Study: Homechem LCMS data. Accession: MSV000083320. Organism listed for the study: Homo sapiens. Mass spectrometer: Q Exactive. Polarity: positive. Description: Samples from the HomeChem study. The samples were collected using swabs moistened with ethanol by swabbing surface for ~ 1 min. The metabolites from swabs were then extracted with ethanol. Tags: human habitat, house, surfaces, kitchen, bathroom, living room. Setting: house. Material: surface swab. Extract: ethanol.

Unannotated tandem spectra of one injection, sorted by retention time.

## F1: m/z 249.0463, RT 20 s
{"mzs": [129.003, 143.019, 147.014, 155.019, 159.014, 161.029, 173.029, 177.024, 189.024, 249.045], "intensities": [58, 44, 100, 39, 26, 30, 37, 19, 49, 49]}

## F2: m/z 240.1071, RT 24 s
{"mzs": [89.059, 90.063, 102.956, 152.057, 181.048, 194.895, 196.083, 197.863, 240.107], "intensities": [9, 3, 3, 18, 5, 3, 64, 3, 100]}

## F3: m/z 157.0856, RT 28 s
{"mzs": [83.060, 97.028, 97.065, 111.044, 111.081, 125.023, 139.039, 139.049, 139.075, 157.084], "intensities": [16, 53, 100, 20, 75, 31, 17, 14, 74, 57]}

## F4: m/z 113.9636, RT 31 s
{"mzs": [86.060, 90.948, 91.057, 96.044, 108.958, 113.964], "intensities": [5, 100, 1, 1, 25, 34]}

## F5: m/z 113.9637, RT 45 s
{"mzs": [86.060, 90.948, 91.057, 108.958, 113.964], "intensities": [1, 100, 1, 23, 34]}

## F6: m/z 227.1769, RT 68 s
{"mzs": [83.086, 100.112, 117.139, 125.096, 139.087, 155.070, 167.070, 181.050, 209.165, 227.175], "intensities": [4, 100, 2, 2, 2, 1, 2, 1, 24, 34]}

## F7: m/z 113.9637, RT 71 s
{"mzs": [90.948, 91.057, 96.052, 97.029, 108.958, 113.964], "intensities": [100, 1, 1, 1, 23, 36]}

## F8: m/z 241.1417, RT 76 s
{"mzs": [99.044, 123.081, 181.086, 223.093, 241.141], "intensities": [6, 5, 5, 10, 100]}

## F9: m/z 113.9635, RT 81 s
{"mzs": [90.948, 108.958, 113.964], "intensities": [100, 23, 34]}

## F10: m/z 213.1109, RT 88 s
{"mzs": [107.049, 111.081, 140.047, 153.091, 155.070, 163.039, 167.070, 169.851, 195.099, 213.110], "intensities": [13, 4, 12, 8, 10, 7, 9, 4, 8, 100]}

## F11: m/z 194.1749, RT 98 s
{"mzs": [107.049, 135.044, 148.076, 188.924], "intensities": [8, 100, 4, 4]}

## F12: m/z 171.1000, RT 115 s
{"mzs": [89.071, 97.064, 107.085, 111.044, 125.096, 139.039, 153.091, 171.099], "intensities": [8, 4, 9, 12, 9, 12, 7, 100]}

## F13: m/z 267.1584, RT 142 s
{"mzs": [99.044, 123.081, 149.096, 189.128, 191.107, 207.100, 209.117, 231.136, 249.149, 267.157], "intensities": [10, 10, 11, 13, 12, 9, 34, 11, 24, 100]}

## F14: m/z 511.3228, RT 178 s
{"mzs": [137.060, 167.070, 181.049, 182.192, 199.836, 236.758, 246.271, 259.098, 371.301, 495.111], "intensities": [10, 7, 100, 5, 4, 4, 5, 5, 5, 4]}

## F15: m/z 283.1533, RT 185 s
{"mzs": [93.070, 97.065, 99.044, 123.081, 125.060, 137.096, 145.101, 165.091, 265.142, 283.152], "intensities": [15, 15, 100, 12, 17, 12, 13, 15, 15, 100]}

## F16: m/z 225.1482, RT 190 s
{"mzs": [95.049, 99.044, 109.065, 119.086, 123.080, 137.096, 149.096, 207.101, 207.138, 225.146], "intensities": [5, 11, 5, 6, 5, 7, 7, 4, 24, 100]}

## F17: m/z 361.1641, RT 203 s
{"mzs": [151.076, 161.060, 167.070, 181.086, 189.091, 257.116, 285.111, 315.121, 317.138, 361.162], "intensities": [22, 33, 72, 100, 79, 27, 40, 22, 23, 63]}

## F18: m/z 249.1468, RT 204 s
{"mzs": [99.044, 105.070, 107.085, 121.065, 131.085, 145.101, 189.127, 191.106, 231.138, 249.147], "intensities": [10, 10, 10, 12, 11, 11, 12, 13, 13, 100]}

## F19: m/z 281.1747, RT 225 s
{"mzs": [81.070, 127.112, 135.080, 155.107, 177.091, 195.101, 221.154, 245.154, 263.164, 281.173], "intensities": [12, 29, 18, 14, 14, 28, 12, 13, 12, 100]}

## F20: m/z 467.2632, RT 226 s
{"mzs": [166.096, 223.129, 251.124, 265.142, 325.160, 351.177, 365.191, 409.221, 449.250, 467.257], "intensities": [6, 7, 6, 12, 5, 17, 5, 9, 10, 100]}

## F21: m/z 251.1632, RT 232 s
{"mzs": [93.070, 99.044, 107.085, 109.065, 123.080, 133.101, 135.080, 175.112, 233.153, 251.162], "intensities": [6, 9, 5, 6, 7, 5, 6, 11, 11, 100]}

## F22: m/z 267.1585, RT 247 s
{"mzs": [81.070, 107.085, 121.101, 123.081, 163.112, 189.127, 191.106, 209.117, 249.148, 267.157], "intensities": [13, 19, 18, 14, 13, 14, 15, 42, 25, 100]}

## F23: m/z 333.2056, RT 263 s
{"mzs": [93.070, 99.044, 105.070, 107.085, 121.101, 135.080, 145.101, 205.123, 315.195, 333.204], "intensities": [8, 6, 6, 9, 7, 6, 6, 6, 10, 100]}

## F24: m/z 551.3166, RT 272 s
{"mzs": [123.041, 151.074, 251.125, 335.183, 349.199, 377.194, 393.225, 451.267, 533.300, 551.314], "intensities": [6, 8, 26, 76, 18, 12, 15, 7, 7, 100]}

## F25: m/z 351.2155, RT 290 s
{"mzs": [81.070, 93.070, 107.085, 109.065, 109.101, 137.059, 151.112, 181.086, 333.207, 351.214], "intensities": [19, 20, 17, 29, 19, 23, 17, 15, 19, 100]}

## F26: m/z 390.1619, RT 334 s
{"mzs": [241.147, 243.163, 259.158, 261.174, 285.173, 287.189, 305.200, 349.135, 367.146, 385.153], "intensities": [8, 37, 7, 42, 6, 100, 16, 19, 53, 8]}

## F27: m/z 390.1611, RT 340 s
{"mzs": [243.163, 259.158, 261.174, 285.175, 287.189, 305.200, 349.135, 367.146, 367.186, 385.156], "intensities": [29, 9, 41, 5, 100, 14, 20, 56, 5, 9]}

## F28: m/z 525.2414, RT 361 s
{"mzs": [207.054, 233.070, 251.081, 287.189, 331.215, 357.232, 375.241, 401.258, 445.285, 525.240], "intensities": [12, 12, 10, 12, 15, 7, 8, 19, 50, 100]}

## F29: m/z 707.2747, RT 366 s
{"mzs": [141.137, 195.061, 225.120, 239.087, 332.796, 365.136, 587.413, 670.099], "intensities": [4, 4, 4, 5, 4, 54, 100, 4]}

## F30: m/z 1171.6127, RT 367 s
{"mzs": [138.989, 207.844, 270.860, 499.360, 619.308, 638.480, 663.337], "intensities": [5, 5, 5, 13, 100, 6, 29]}
